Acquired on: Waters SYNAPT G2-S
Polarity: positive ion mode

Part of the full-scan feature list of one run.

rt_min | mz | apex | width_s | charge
10.65 | 848.3092 | 9.6e3 | 22 | -
10.65 | 827.4435 | 9.3e3 | 18 | -
10.65 | 830.2876 | 6.9e3 | 48 | -
10.65 | 829.1091 | 6.7e3 | 43 | -
10.65 | 793.1299 | 6.6e3 | 39 | -
10.65 | 792.7607 | 6.1e3 | 40 | -
10.65 | 836.1334 | 5.8e3 | 31 | -
10.65 | 830.5733 | 5.0e3 | 18 | -
10.72 | 848.1795 | 1.2e4 | 35 | -
10.72 | 822.3007 | 1.2e4 | 40 | -
10.72 | 844.4423 | 8.7e3 | 18 | -
10.72 | 826.3144 | 7.7e3 | 38 | -
10.72 | 827.4870 | 7.4e3 | 26 | -
10.72 | 830.9916 | 6.6e3 | 48 | -
10.72 | 809.9197 | 6.2e3 | 31 | -
10.72 | 843.3158 | 5.6e3 | 39 | -
10.72 | 830.7994 | 5.4e3 | 56 | -
10.80 | 822.1724 | 5.7e3 | 39 | -
10.95 | 820.1767 | 1.1e4 | 27 | 2
10.95 | 831.0589 | 1.0e4 | 40 | -
10.95 | 829.0584 | 9.3e3 | 45 | -
10.95 | 729.1583 | 7.7e3 | 22 | -
10.95 | 731.0491 | 7.0e3 | 25 | 3
10.95 | 820.0554 | 6.6e3 | 48 | -
10.95 | 848.4132 | 6.4e3 | 39 | -
10.95 | 819.4251 | 5.1e3 | 30 | -
10.95 | 836.6702 | 5.1e3 | 30 | -
10.95 | 393.2226 | 4.9e3 | 30 | -
10.95 | 839.6277 | 3.3e3 | 35 | -
10.95 | 833.2447 | 2.8e3 | 39 | -
11.02 | 820.3028 | 1.1e4 | 34 | -
11.02 | 820.4275 | 1.1e4 | 34 | -
11.02 | 731.2714 | 8.5e3 | 22 | -
11.02 | 239.1479 | 8.1e3 | 25 | -
11.02 | 830.9305 | 7.1e3 | 44 | -
11.02 | 823.0566 | 6.5e3 | 18 | -
11.02 | 826.8881 | 6.3e3 | 22 | -
11.02 | 667.3100 | 5.8e3 | 16 | -
11.02 | 329.2283 | 5.1e3 | 30 | -
11.02 | 837.2482 | 5.0e3 | 21 | -
11.02 | 521.3074 | 4.4e3 | 21 | -
11.02 | 847.9992 | 3.0e3 | 39 | -
11.08 | 671.3372 | 1.1e4 | 13 | -
11.08 | 133.0859 | 8.0e3 | 30 | -
11.08 | 829.0007 | 5.3e3 | 39 | -
11.08 | 177.1117 | 5.0e3 | 21 | -
11.08 | 838.5499 | 3.9e3 | 35 | -
11.08 | 839.7499 | 3.6e3 | 34 | -
11.08 | 831.3038 | 3.6e3 | 30 | -
11.08 | 830.4167 | 3.4e3 | 30 | -
11.08 | 831.0049 | 2.4e3 | 48 | -
11.16 | 375.2119 | 9.8e3 | 14 | -
11.16 | 487.3012 | 7.9e3 | 43 | -
11.16 | 830.8696 | 6.0e3 | 30 | -
11.16 | 819.2433 | 3.9e3 | 34 | -
11.16 | 848.2762 | 3.5e3 | 47 | -
11.23 | 159.1168 | 1.3e4 | 47 | -
11.23 | 327.1997 | 9.1e3 | 26 | -
11.23 | 351.2129 | 8.8e3 | 18 | -
11.23 | 632.4546 | 6.3e3 | 18 | -
11.23 | 161.1325 | 4.7e3 | 48 | -
11.23 | 255.2096 | 4.1e3 | 39 | -
11.23 | 814.3467 | 3.3e3 | 18 | -
11.31 | 135.1168 | 6.2e3 | 14 | -
11.31 | 483.3504 | 5.1e3 | 21 | -
11.37 | 475.3357 | 1.1e4 | 34 | -
11.37 | 399.3234 | 1.0e4 | 21 | -
11.37 | 381.3129 | 7.0e3 | 21 | -
11.37 | 175.1482 | 4.8e3 | 26 | -
11.37 | 349.1971 | 3.0e3 | 16 | -
11.46 | 389.2659 | 8.7e3 | 30 | -
11.46 | 187.1480 | 8.1e3 | 21 | -
11.46 | 425.3029 | 7.1e3 | 16 | -
11.46 | 199.1478 | 5.8e3 | 30 | -
11.46 | 173.1322 | 5.6e3 | 86 | -
11.46 | 391.2991 | 5.5e3 | 16 | -
11.46 | 839.8636 | 5.5e3 | 21 | -
11.46 | 497.3197 | 5.3e3 | 21 | -
11.46 | 407.2921 | 4.0e3 | 30 | -
11.46 | 189.1635 | 3.9e3 | 55 | -
11.46 | 157.1012 | 3.5e3 | 77 | -
11.46 | 245.1528 | 3.4e3 | 35 | -
11.46 | 285.1846 | 3.3e3 | 39 | -
11.46 | 514.3905 | 2.7e3 | 16 | -
11.52 | 319.2255 | 1.1e4 | 21 | -
11.52 | 518.3201 | 1.0e4 | 12 | -
11.52 | 109.1014 | 3.3e3 | 65 | -
11.52 | 629.3276 | 3.2e3 | 35 | -
11.52 | 279.1562 | 2.1e3 | 25 | -
11.58 | 283.2045 | 1.2e4 | 26 | -
11.58 | 233.1528 | 9.7e3 | 21 | -
11.58 | 624.3177 | 7.0e3 | 16 | -
11.58 | 271.2046 | 6.5e3 | 30 | -
11.58 | 333.2036 | 6.3e3 | 25 | -
11.58 | 191.1425 | 4.1e3 | 30 | -
11.58 | 197.1323 | 3.8e3 | 25 | -
11.58 | 645.2926 | 2.2e3 | 37 | -
11.58 | 177.1270 | 1.4e3 | 39 | -
11.67 | 253.1942 | 4.4e3 | 34 | -
11.67 | 373.1966 | 4.1e3 | 43 | -
